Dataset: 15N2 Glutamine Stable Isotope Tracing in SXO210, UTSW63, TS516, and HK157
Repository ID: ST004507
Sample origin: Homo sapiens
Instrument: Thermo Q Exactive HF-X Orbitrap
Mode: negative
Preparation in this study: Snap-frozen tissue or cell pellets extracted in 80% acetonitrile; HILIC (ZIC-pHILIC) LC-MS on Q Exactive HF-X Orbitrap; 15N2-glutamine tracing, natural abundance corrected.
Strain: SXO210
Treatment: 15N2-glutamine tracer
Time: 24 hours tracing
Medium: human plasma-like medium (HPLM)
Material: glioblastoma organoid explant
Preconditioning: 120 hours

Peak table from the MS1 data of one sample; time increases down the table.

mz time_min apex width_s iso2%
188.093 4.32 7.0e4 9 -
190.055 4.34 1.2e6 8 -
114.936 4.34 9.9e5 26 -
80.965 4.34 3.0e5 13 -
209.046 4.34 1.0e5 8 -
271.192 4.34 9.6e4 10 -
225.211 4.36 8.9e4 28 -
106.041 4.38 2.5e5 6 -
232.925 4.38 2.2e5 7 -
170.102 4.38 5.6e4 28 -
146.025 4.40 3.0e5 136 -
98.061 4.40 9.0e4 13 -
124.004 4.40 6.5e4 12 -
176.039 4.42 5.0e5 10 -
326.139 4.44 1.3e5 12 -
179.072 4.44 9.9e4 9 -
129.056 4.45 7.1e5 27 -
629.355 4.45 3.1e5 14 -
314.174 4.45 2.7e5 14 -
146.046 4.45 1.9e5 12 -
147.066 4.45 1.4e5 10 -
182.997 4.45 9.2e4 14 -
211.098 4.47 6.5e4 16 -
182.023 4.47 5.5e4 7 -
247.119 4.49 5.5e5 9 -
315.182 4.49 1.8e5 13 -
173.082 4.49 1.2e5 9 -
117.056 4.51 2.1e5 13 -
242.985 4.51 2.1e5 128 -
151.007 4.51 1.6e5 10 -
208.103 4.51 1.3e5 9 -
305.249 4.51 7.9e4 28 -
458.204 4.53 1.5e5 12 -
228.598 4.53 5.8e4 10 -
83.025 4.55 5.6e5 5 -
98.025 4.55 4.7e5 127 -
136.991 4.55 4.4e5 10 -
86.025 4.55 1.6e5 102 -
326.111 4.57 2.5e5 10 -
187.073 4.57 7.2e4 10 -
146.028 4.59 1.2e5 9 -
309.102 4.59 1.0e5 10 -
266.090 4.59 9.0e4 13 -
94.964 4.59 8.6e4 19 -
292.892 4.59 7.9e4 9 -
174.023 4.59 7.8e4 9 -
302.066 4.59 7.5e4 10 -
101.042 4.59 5.7e4 28 -
172.958 4.61 9.5e5 5 -
232.925 4.61 2.7e5 6 -
101.062 4.61 2.1e5 12 -
194.906 4.61 1.3e5 13 -
251.114 4.61 9.8e4 10 -
307.166 4.63 1.5e5 17 -
615.339 4.63 1.5e5 20 -
221.067 4.63 6.6e4 13 -
119.060 4.63 5.8e4 12 -
314.161 4.65 1.2e5 12 -
101.080 4.65 6.8e4 106 -
85.030 4.67 3.4e5 14 -
367.004 4.67 5.7e4 8 -
145.014 4.69 6.0e4 13 -
186.114 4.71 1.1e6 9 -
164.986 4.71 5.5e4 7 -
467.221 4.73 5.6e5 30 6
145.051 4.73 4.1e5 12 -
127.040 4.73 9.2e4 23 -
135.945 4.74 1.2e6 12 -
106.041 4.74 5.3e5 7 -
148.062 4.74 4.8e5 19 -
116.973 4.74 6.3e4 63 -
204.971 4.74 6.1e4 43 -
134.036 4.74 5.7e4 5 -
180.952 4.76 8.0e4 43 -
82.954 4.78 9.8e5 12 -
96.009 4.78 1.9e5 140 -
156.991 4.80 7.0e5 9 -
93.046 4.80 3.0e5 8 -
84.951 4.80 2.8e5 13 -
120.067 4.80 7.0e4 15 -
257.176 4.80 6.1e4 23 -
145.087 4.82 1.1e5 10 -
79.958 4.82 1.0e5 30 -
91.040 4.82 9.4e4 9 -
132.057 4.82 5.7e4 27 -
255.238 4.82 5.7e4 28 -
151.061 4.84 6.3e5 9 -
225.211 4.84 8.5e4 12 -
114.056 4.84 6.2e4 38 -
232.925 4.86 1.7e5 5 -
220.945 4.86 9.3e4 30 -
340.925 4.86 7.7e4 43 -
112.972 4.88 9.3e4 15 -
199.770 4.88 7.2e4 10 -
300.158 4.90 7.8e5 16 -
227.104 4.90 5.8e4 10 -
124.004 4.92 6.6e4 15 -
170.833 4.94 2.4e5 20 -
172.830 4.94 1.2e5 20 -
94.030 4.94 5.5e4 80 -
526.166 4.96 2.4e5 10 -
355.046 4.96 1.8e5 8 -
168.836 4.96 1.5e5 19 -
79.958 4.96 9.0e4 21 -
282.033 4.96 8.1e4 10 -
181.010 4.96 6.4e4 30 -
119.046 4.96 6.2e4 10 -
623.306 4.96 5.7e4 19 -
110.025 4.98 5.4e5 9 11
325.066 4.98 2.7e5 10 -
309.102 4.98 1.9e5 10 -
112.017 4.98 1.8e5 10 -
140.035 4.98 1.3e5 13 -
265.044 4.98 1.3e5 9 -
152.035 4.98 1.3e5 13 -
363.022 4.98 1.0e5 6 -
347.048 4.98 8.2e4 8 -
304.081 4.98 7.2e4 12 -
243.133 4.98 6.6e4 12 -
281.019 4.98 6.5e4 8 -
208.976 4.98 6.0e4 13 -
164.035 4.98 5.9e4 24 -
165.015 4.98 5.8e4 8 -
301.021 4.98 5.5e4 8 -
244.060 5.00 1.1e6 10 -
244.066 5.00 7.4e5 9 -
303.084 5.00 5.5e5 10 -
280.036 5.00 2.5e5 9 -
341.040 5.00 1.3e5 9 -
495.118 5.00 7.5e4 7 -
242.993 5.00 6.9e4 10 -
243.055 5.00 5.7e4 8 -
305.037 5.00 5.5e4 8 -
403.198 5.02 6.5e5 12 -
306.058 5.02 3.0e5 14 -
243.066 5.02 2.0e5 9 -
200.057 5.02 1.6e5 12 -
144.067 5.02 9.5e4 15 -
245.057 5.02 8.7e4 10 -
425.014 5.02 7.7e4 13 -
454.151 5.02 6.4e4 10 -
242.991 5.02 5.6e4 14 -
251.079 5.04 8.0e4 12 -
82.030 5.04 6.3e4 17 -
212.980 5.07 1.0e5 18 -
131.071 5.07 8.9e4 19 -
417.057 5.07 5.9e4 7 -
200.002 5.09 2.4e5 10 -
401.083 5.09 1.2e5 8 -
225.211 5.09 1.0e5 17 -
379.101 5.11 1.8e5 8 -
254.990 5.11 1.6e5 17 -
115.015 5.11 9.8e4 13 -
257.925 5.11 7.1e4 17 -
380.906 5.11 6.9e4 15 -
183.974 5.11 6.2e4 10 -
375.055 5.13 3.2e5 11 -
352.990 5.13 2.4e5 13 -
315.034 5.13 2.4e5 10 -
173.005 5.13 2.2e5 10 -
208.964 5.13 1.8e5 9 -
467.047 5.13 1.6e5 8 -
194.987 5.13 1.4e5 11 -
294.049 5.13 1.4e5 10 -
489.029 5.13 1.1e5 9 -
324.075 5.13 1.0e5 14 -
302.928 5.13 9.9e4 11 -
276.932 5.13 9.9e4 23 -
473.054 5.13 9.6e4 8 -
413.011 5.13 9.2e4 11 -
203.056 5.13 9.1e4 13 -
351.011 5.13 8.7e4 11 -
235.983 5.13 7.8e4 13 -
366.985 5.13 7.6e4 9 -
465.286 5.13 6.8e4 21 -
270.964 5.13 6.5e4 15 -
215.093 5.13 6.3e4 8 -
112.040 5.13 5.6e4 66 -
172.987 5.15 7.3e5 14 -
171.008 5.15 6.5e5 10 -
192.990 5.15 4.9e5 13 -
346.119 5.15 3.8e5 10 -
258.921 5.15 3.0e5 21 -
225.213 5.15 2.1e5 10 -
271.070 5.15 2.0e5 9 -
451.073 5.15 1.8e5 8 -
337.016 5.15 1.7e5 11 -
331.008 5.15 1.6e5 10 -
219.014 5.15 1.4e5 14 -
316.983 5.15 1.3e5 8 -
194.013 5.15 7.5e4 8 -
325.166 5.15 7.3e4 25 -
161.046 5.15 7.0e4 30 -
199.134 5.15 6.7e4 61 -
210.961 5.15 6.5e4 11 -
300.491 5.15 6.3e4 10 -
217.108 5.15 5.8e4 10 -
220.009 5.17 4.2e5 14 -
234.988 5.17 1.7e5 13 -
134.024 5.17 1.6e5 11 -
233.008 5.17 1.4e5 13 -
416.942 5.17 9.8e4 13 -
99.020 5.17 9.7e4 73 -
241.145 5.17 9.5e4 6 -
119.011 5.17 9.0e4 9 -
124.004 5.17 8.9e4 13 -
133.016 5.17 8.4e4 8 -
159.030 5.17 6.8e4 10 -
242.961 5.17 6.4e4 11 -
184.062 5.17 5.8e4 27 -
139.015 5.17 5.7e4 13 -
342.959 5.17 5.7e4 6 -
135.060 5.19 9.5e5 8 -
217.034 5.19 4.4e5 16 -
391.029 5.19 2.0e5 10 -
135.020 5.19 1.9e5 8 -
368.964 5.19 1.8e5 10 -
233.103 5.19 1.3e5 9 -
110.025 5.19 1.1e5 30 -
93.010 5.19 9.0e4 15 -
127.897 5.19 8.1e4 22 -
244.982 5.19 7.5e4 89 -
397.037 5.19 7.2e4 11 -
174.985 5.19 7.0e4 10 -
191.083 5.21 6.0e5 9 -
135.034 5.21 6.0e5 5 -
135.025 5.21 1.3e5 13 -
207.088 5.21 1.2e5 9 -
290.161 5.21 8.4e4 13 -
259.921 5.21 5.6e4 70 -
212.075 5.23 2.6e5 119 -
135.041 5.23 1.9e5 7 -
155.005 5.23 1.8e5 27 -
239.016 5.23 1.6e5 18 -
97.030 5.23 6.9e4 18 -
197.006 5.23 5.9e4 17 -
336.994 5.23 5.9e4 9 -
217.120 5.23 5.6e4 14 -
103.040 5.25 2.3e5 11 -
299.038 5.25 9.3e4 20 -
294.983 5.25 8.9e4 11 -
225.062 5.25 6.2e4 15 -
134.036 5.26 7.7e4 19 -
165.059 5.28 1.3e5 9 -
336.899 5.28 7.3e4 21 -
119.032 5.28 6.2e4 24 -
321.020 5.28 5.7e4 16 -
400.198 5.30 1.6e5 10 -
423.195 5.30 7.2e4 23 -
279.009 5.30 6.5e4 10 -
119.036 5.32 1.8e5 9 -
173.958 5.32 7.6e4 8 -
119.032 5.32 6.1e4 19 -
180.952 5.34 8.7e4 23 -
79.958 5.34 7.1e4 8 -
165.015 5.34 6.1e4 22 -
179.035 5.36 2.4e5 10 -
243.160 5.36 1.8e5 10 -
124.004 5.36 6.0e4 10 -
95.986 5.38 6.1e4 25 -
106.041 5.40 8.9e5 5 -
83.025 5.40 5.4e5 6 -
109.041 5.40 2.2e5 7 -
91.030 5.40 1.1e5 14 -
132.057 5.40 9.4e4 10 -
451.307 5.40 9.2e4 16 -
82.030 5.40 7.0e4 9 -
244.906 5.40 6.4e4 22 -
124.052 5.40 5.6e4 17 -
573.293 5.42 5.3e5 10 -
272.098 5.42 9.3e4 57 -
286.142 5.42 8.1e4 8 -
340.924 5.42 7.9e4 22 -
232.925 5.44 2.3e5 7 -
154.947 5.44 2.1e5 18 -
179.014 5.44 7.0e4 57 -
389.182 5.46 1.9e5 12 -
147.947 5.48 1.9e5 159 -
248.058 5.48 1.4e5 30 -
172.098 5.48 1.1e5 10 -
270.943 5.48 6.8e4 12 -
260.880 5.48 5.7e4 22 -
139.999 5.48 5.5e4 12 -
302.891 5.50 7.9e4 26 -
154.015 5.50 5.6e4 72 -
170.833 5.52 4.0e5 16 -
168.836 5.52 2.6e5 16 -
172.830 5.52 1.8e5 19 -
158.970 5.52 1.5e5 43 -
116.973 5.52 1.2e5 24 -
79.957 5.52 7.2e4 12 -
174.829 5.52 6.9e4 16 -
172.832 5.52 5.5e4 16 -
479.302 5.54 1.6e5 11 -
140.987 5.54 7.7e4 13 -
137.996 5.56 1.0e5 52 -
114.980 5.56 7.4e4 51 -
141.048 5.56 7.2e4 35 -
124.004 5.56 6.7e4 16 -
352.105 5.56 6.3e4 31 -
220.945 5.58 1.7e5 30 -
204.913 5.58 1.7e5 26 -
220.887 5.58 1.5e5 28 -
204.971 5.58 1.4e5 26 -
286.917 5.58 1.2e5 22 -
101.062 5.59 1.7e5 15 -
165.069 5.59 1.7e5 5 -
187.061 5.59 1.6e5 11 -
196.984 5.59 7.9e4 29 -
236.919 5.59 7.0e4 28 -
299.936 5.59 5.7e4 10 -
249.049 5.61 8.4e4 12 -
318.922 5.61 5.6e4 27 -
246.075 5.63 4.1e5 10 -
132.012 5.63 9.3e4 9 -
178.051 5.65 1.0e6 9 -
165.069 5.65 2.7e5 7 -
147.045 5.65 2.4e5 10 -
351.133 5.65 1.7e5 7 -
149.945 5.65 1.1e5 12 -
222.030 5.65 9.6e4 10 -
204.064 5.65 8.5e4 9 -
134.061 5.65 7.9e4 7 -
256.156 5.65 6.3e4 14 -
224.028 5.65 6.1e4 8 -
248.054 5.65 5.6e4 10 -
99.006 5.67 4.8e5 75 -
375.166 5.67 7.1e4 21 -
165.059 5.69 6.9e4 14 -
344.958 5.69 6.4e4 12 -
559.277 5.71 2.0e5 14 -
173.046 5.71 1.3e5 14 -
161.046 5.71 6.5e4 14 -
267.062 5.73 6.5e4 7 -
129.019 5.75 1.8e5 13 -
232.979 5.75 1.5e5 8 -
122.022 5.75 1.5e5 74 -
158.119 5.75 1.3e5 8 -
72.009 5.75 8.6e4 17 -
470.190 5.75 5.6e4 7 -
176.093 5.77 1.1e6 7 -
106.041 5.77 4.7e5 5 -
454.112 5.77 4.2e5 11 14
202.109 5.77 1.9e5 7 -
269.078 5.77 1.8e5 11 -
262.130 5.77 1.6e5 8 -
281.089 5.77 1.5e5 7 -
126.905 5.77 1.5e5 17 -
102.056 5.77 1.3e5 20 -
188.057 5.77 1.2e5 7 -
267.153 5.77 1.0e5 6 -
130.091 5.77 9.7e4 9 -
406.135 5.77 8.8e4 5 -
219.088 5.77 8.8e4 6 -
130.114 5.77 8.6e4 6 -
116.072 5.77 7.3e4 9 -
178.072 5.77 7.0e4 6 -
253.019 5.77 6.7e4 8 -
79.957 5.77 6.1e4 11 -
239.140 5.77 5.8e4 14 -
131.091 5.79 8.5e5 9 -
131.084 5.79 2.8e5 9 -
266.993 5.79 2.3e5 8 -
267.067 5.79 2.1e5 8 -
212.091 5.79 1.5e5 10 -
303.050 5.79 1.1e5 9 -
478.162 5.79 1.1e5 9 -
351.056 5.79 1.0e5 7 -
209.067 5.79 1.0e5 20 -
341.006 5.79 6.0e4 7 -
384.153 5.79 5.9e4 6 -
150.002 5.79 5.6e4 11 -
136.035 5.79 5.6e4 11 -
573.111 5.83 1.9e5 8 -
371.059 5.83 1.3e5 10 -
535.155 5.83 1.3e5 8 -
149.045 5.83 9.2e4 15 -
545.261 5.83 7.3e4 20 -
262.976 5.83 6.2e4 14 -
135.031 5.84 8.0e5 7 -
349.077 5.84 7.5e5 10 -
330.070 5.84 5.2e5 9 -
289.056 5.84 3.9e5 10 -
268.071 5.84 3.8e5 10 -
365.051 5.84 2.8e5 11 -
557.137 5.84 2.6e5 8 -
157.013 5.84 1.5e5 10 -
325.032 5.84 1.4e5 10 -
431.080 5.84 1.2e5 11 -
305.030 5.84 1.1e5 10 -
387.033 5.84 1.1e5 10 -
447.054 5.84 9.4e4 10 -
215.065 5.84 9.1e4 9 -
303.081 5.84 8.6e4 9 -
124.004 5.84 7.4e4 38 -
579.119 5.84 6.6e4 8 -
101.080 5.84 5.6e4 17 -
595.093 5.84 5.6e4 9 -
352.051 5.86 5.2e5 9 -
281.099 5.86 4.2e5 6 -
